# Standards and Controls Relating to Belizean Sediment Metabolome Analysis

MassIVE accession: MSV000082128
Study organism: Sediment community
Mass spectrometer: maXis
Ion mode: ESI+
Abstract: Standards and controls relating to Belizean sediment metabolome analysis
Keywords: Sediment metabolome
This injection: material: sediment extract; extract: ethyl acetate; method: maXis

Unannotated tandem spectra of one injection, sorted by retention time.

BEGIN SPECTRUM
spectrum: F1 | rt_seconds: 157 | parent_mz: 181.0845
m/z        height
=====================
163.075    1000
181.084    186
164.075    115
165.083    67
167.031    61
159.038    50
109.073    49
139.041    49
149.023    46
121.064    44
161.066    44
113.962    43
135.042    40
162.092    39
151.071    36
138.041    35
155.105    35
164.006    33
91.052     32
129.980    32
155.967    29
154.120    28
END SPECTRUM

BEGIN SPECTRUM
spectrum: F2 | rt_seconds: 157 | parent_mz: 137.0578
m/z        height
=====================
137.058    1000
132.021    140
134.062    117
125.052    113
91.051     109
134.012    101
116.002    93
133.065    89
END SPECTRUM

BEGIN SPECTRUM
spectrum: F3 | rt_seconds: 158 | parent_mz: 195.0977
m/z        height
=====================
165.088    1000
163.079    185
139.076    130
179.078    126
172.039    122
125.054    119
148.056    115
171.050    115
178.085    111
177.057    104
165.067    96
121.064    93
166.057    89
135.085    85
154.035    85
133.066    74
179.136    74
162.088    70
107.084    67
164.040    67
174.992    67
135.035    59
END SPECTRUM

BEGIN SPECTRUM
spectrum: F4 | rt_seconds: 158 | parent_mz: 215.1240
m/z        height
=====================
215.124    1000
199.090    506
203.068    159
192.061    142
204.067    117
200.099    113
161.129    109
197.116    109
142.105    105
151.112    100
196.083    96
197.012    96
179.106    92
197.093    92
155.142    88
200.983    79
209.043    79
130.068    75
189.023    75
125.087    71
135.070    71
177.025    67
END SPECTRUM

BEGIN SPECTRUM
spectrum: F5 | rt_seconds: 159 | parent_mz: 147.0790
m/z        height
=====================
147.079    1000
129.070    404
134.030    83
128.065    72
112.055    67
131.082    65
126.039    49
103.047    48
124.040    43
136.026    40
118.942    38
133.047    32
119.086    29
END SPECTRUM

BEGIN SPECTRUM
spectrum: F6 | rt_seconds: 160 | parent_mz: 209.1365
m/z        height
=====================
209.136    1000
103.075    633
147.100    277
89.060     246
133.084    188
151.083    164
185.060    156
203.032    145
193.127    137
177.114    129
200.055    129
145.032    113
169.122    109
163.010    94
163.086    94
166.040    94
165.112    90
179.032    90
145.066    82
165.050    82
124.991    70
121.083    66
END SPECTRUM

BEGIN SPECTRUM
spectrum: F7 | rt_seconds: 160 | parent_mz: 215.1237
m/z        height
=====================
215.122    1000
199.097    388
198.115    128
197.028    114
118.045    96
179.103    93
151.066    85
198.014    85
111.083    82
149.988    82
165.080    75
197.116    75
133.061    71
198.182    71
84.961     68
162.090    64
117.079    57
196.134    50
170.114    43
END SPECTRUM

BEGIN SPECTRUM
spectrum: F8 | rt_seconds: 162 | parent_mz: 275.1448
m/z        height
=====================
275.145    1000
163.070    506
195.101    480
257.135    465
181.081    460
151.070    362
165.087    267
225.111    219
213.110    185
239.123    169
243.120    145
147.077    104
196.104    103
258.135    94
151.039    82
256.261    63
261.130    62
193.118    60
227.059    60
177.043    56
249.068    55
108.078    53
END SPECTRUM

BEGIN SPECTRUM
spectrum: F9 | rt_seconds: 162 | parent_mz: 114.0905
m/z        height
=====================
114.091    1000
100.939    50
END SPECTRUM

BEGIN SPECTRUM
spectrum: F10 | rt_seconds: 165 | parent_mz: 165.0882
m/z        height
=====================
165.089    1000
147.079    386
147.041    250
131.112    108
121.042    104
149.019    101
154.048    101
109.063    98
148.092    89
149.096    89
151.038    85
152.107    85
149.072    82
105.033    79
124.067    79
105.073    70
121.067    57
117.952    54
139.067    47
121.028    44
131.157    38
END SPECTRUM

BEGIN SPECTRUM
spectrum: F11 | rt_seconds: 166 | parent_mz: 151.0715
m/z        height
=====================
151.072    1000
128.039    103
133.063    103
124.029    101
125.057    97
96.055     73
107.021    67
103.063    64
119.035    62
121.041    54
127.000    52
91.039     49
105.032    43
132.001    41
147.081    39
END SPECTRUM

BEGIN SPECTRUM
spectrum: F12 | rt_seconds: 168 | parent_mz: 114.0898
m/z        height
=====================
114.090    1000
113.964    277
113.068    128
114.127    36
END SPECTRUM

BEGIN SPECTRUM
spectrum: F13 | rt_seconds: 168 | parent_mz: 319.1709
m/z        height
=====================
319.172    1000
287.144    61
166.163    54
219.057    51
120.048    50
157.087    50
178.094    47
246.123    47
123.081    45
215.106    45
257.004    45
299.083    45
216.074    44
249.142    44
153.089    41
233.046    41
267.029    41
317.090    39
206.985    38
228.124    38
100.074    36
163.070    35
END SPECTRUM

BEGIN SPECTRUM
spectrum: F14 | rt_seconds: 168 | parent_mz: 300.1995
m/z        height
=====================
283.174    1000
89.059     199
284.191    151
133.084    138
265.140    123
244.075    86
177.108    84
281.138    84
195.088    82
215.098    80
249.073    76
131.002    73
114.092    71
137.058    69
239.088    69
221.138    65
205.120    63
261.079    60
105.036    58
166.991    58
176.070    54
262.143    52
END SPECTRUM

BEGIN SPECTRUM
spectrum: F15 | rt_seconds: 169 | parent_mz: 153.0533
m/z        height
=====================
153.054    1000
125.061    215
93.034     172
111.037    126
118.092    100
135.094    100
110.060    88
81.034     84
135.013    84
97.062     77
83.045     73
137.089    73
109.070    69
END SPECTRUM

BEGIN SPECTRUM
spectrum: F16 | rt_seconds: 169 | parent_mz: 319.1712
m/z        height
=====================
319.172    1000
195.099    124
311.129    122
302.140    116
207.052    101
287.146    91
145.067    86
248.107    86
163.068    84
187.113    76
260.130    76
300.025    76
129.071    73
266.844    73
289.135    73
302.096    71
317.062    71
119.070    68
211.104    66
141.044    63
189.089    63
261.108    63
END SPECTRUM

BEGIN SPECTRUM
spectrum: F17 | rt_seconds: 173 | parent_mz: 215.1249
m/z        height
=====================
215.125    1000
199.092    139
155.068    63
197.124    61
212.992    61
179.105    44
205.079    42
196.110    39
114.095    37
131.085    37
133.098    34
203.064    34
94.066     33
144.088    33
181.068    29
180.144    28
88.076     26
155.016    26
140.050    25
199.121    25
105.036    23
184.006    22
END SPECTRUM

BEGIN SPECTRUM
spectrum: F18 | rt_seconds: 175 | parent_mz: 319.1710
m/z        height
=====================
319.174    1000
163.068    101
165.089    62
193.092    52
161.059    50
240.093    44
238.095    39
157.088    35
225.096    35
299.158    35
121.063    34
147.079    34
225.043    34
137.073    31
260.098    31
303.139    31
246.043    30
246.094    30
247.138    30
285.138    28
238.190    27
160.052    25
END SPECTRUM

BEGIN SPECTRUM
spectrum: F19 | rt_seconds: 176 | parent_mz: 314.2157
m/z        height
=====================
297.189    1000
297.152    562
298.193    281
103.072    263
312.199    199
109.041    153
103.037    146
157.079    146
221.143    125
247.082    125
225.107    117
155.105    114
158.034    110
151.074    107
89.060     100
233.084    100
188.107    96
245.029    96
133.090    93
279.079    93
300.107    93
135.081    89
END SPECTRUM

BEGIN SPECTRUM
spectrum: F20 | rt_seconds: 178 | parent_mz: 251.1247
m/z        height
=====================
251.126    1000
159.109    121
133.086    105
209.076    105
174.947    100
211.132    100
230.088    100
220.098    97
87.041     81
192.097    79
133.059    76
145.099    76
147.081    76
151.111    76
97.026     73
227.069    73
229.023    73
229.056    73
177.092    71
176.099    63
212.025    63
147.104    58
END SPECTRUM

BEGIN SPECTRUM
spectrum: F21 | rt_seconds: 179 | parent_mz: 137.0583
m/z        height
=====================
137.058    1000
123.037    93
114.031    80
134.027    69
134.063    69
117.056    49
106.943    44
END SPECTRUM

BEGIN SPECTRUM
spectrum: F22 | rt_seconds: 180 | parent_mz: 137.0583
m/z        height
=====================
137.057    1000
134.057    102
109.063    45
END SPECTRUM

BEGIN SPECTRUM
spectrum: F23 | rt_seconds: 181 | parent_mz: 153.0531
m/z        height
=====================
153.053    1000
93.034     235
134.066    111
137.093    108
97.989     100
125.099    98
125.056    95
97.028     87
117.093    79
108.051    77
136.905    71
111.029    63
136.081    61
147.044    61
111.044    58
102.023    53
101.937    47
111.967    45
END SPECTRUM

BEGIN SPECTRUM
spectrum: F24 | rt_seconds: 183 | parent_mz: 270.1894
m/z        height
=====================
253.163    1000
165.086    289
133.084    260
147.097    131
254.179    106
195.096    102
123.041    92
233.151    81
103.073    76
137.057    69
182.052    62
131.086    59
257.088    57
152.111    54
159.114    54
210.109    54
199.100    52
107.077    48
183.011    48
237.071    48
141.024    47
234.152    47
END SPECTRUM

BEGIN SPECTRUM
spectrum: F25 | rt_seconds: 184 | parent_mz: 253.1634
m/z        height
=====================
253.160    1000
103.073    581
147.100    467
133.083    454
89.058     322
177.110    117
149.020    107
251.124    85
182.070    78
129.053    72
104.078    70
216.049    70
236.144    70
236.123    65
221.052    63
113.056    59
137.060    59
147.078    59
225.018    59
85.063     57
165.118    57
179.061    57
END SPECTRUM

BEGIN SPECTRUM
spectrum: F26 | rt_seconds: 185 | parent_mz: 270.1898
m/z        height
=====================
253.165    1000
103.073    232
165.087    149
89.056     145
254.166    110
147.100    101
195.100    88
133.084    84
270.190    50
241.072    41
123.048    34
163.069    30
169.084    30
177.102    30
134.047    29
201.086    29
255.130    29
122.047    28
162.047    25
133.065    25
149.094    25
256.155    25
END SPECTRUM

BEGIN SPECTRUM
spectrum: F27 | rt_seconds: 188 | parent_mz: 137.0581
m/z        height
=====================
137.059    1000
126.042    118
95.082     105
125.055    87
124.045    84
98.993     80
134.047    77
133.994    66
END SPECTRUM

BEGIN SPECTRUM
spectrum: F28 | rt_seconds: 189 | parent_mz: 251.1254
m/z        height
=====================
251.123    1000
131.068    77
89.059     76
180.065    60
218.128    59
103.073    57
235.116    53
107.077    52
180.043    52
82.943     48
227.066    48
241.016    45
144.048    41
171.120    41
178.999    41
195.115    41
117.087    40
124.045    40
182.081    40
233.124    40
119.989    38
149.077    38
END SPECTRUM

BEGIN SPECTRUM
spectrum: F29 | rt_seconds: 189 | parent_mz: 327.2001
m/z        height
=====================
327.203    1000
133.085    544
89.058     357
177.110    155
283.177    72
89.077     59
160.996    57
179.000    56
239.157    54
279.125    46
325.158    46
187.070    38
309.084    36
145.104    35
194.076    34
174.074    33
201.047    33
251.156    33
147.085    32
150.048    32
177.017    32
201.077    32
END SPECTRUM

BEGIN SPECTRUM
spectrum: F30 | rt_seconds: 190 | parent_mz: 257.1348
m/z        height
=====================
151.071    1000
165.089    516
195.100    388
235.992    242
239.125    235
181.075    228
163.072    185
194.081    157
197.110    157
177.087    132
217.984    128
166.066    110
205.124    110
84.048     107
97.063     107
225.133    107
231.058    103
181.109    100
247.128    100
193.155    96
195.074    96
178.064    93
END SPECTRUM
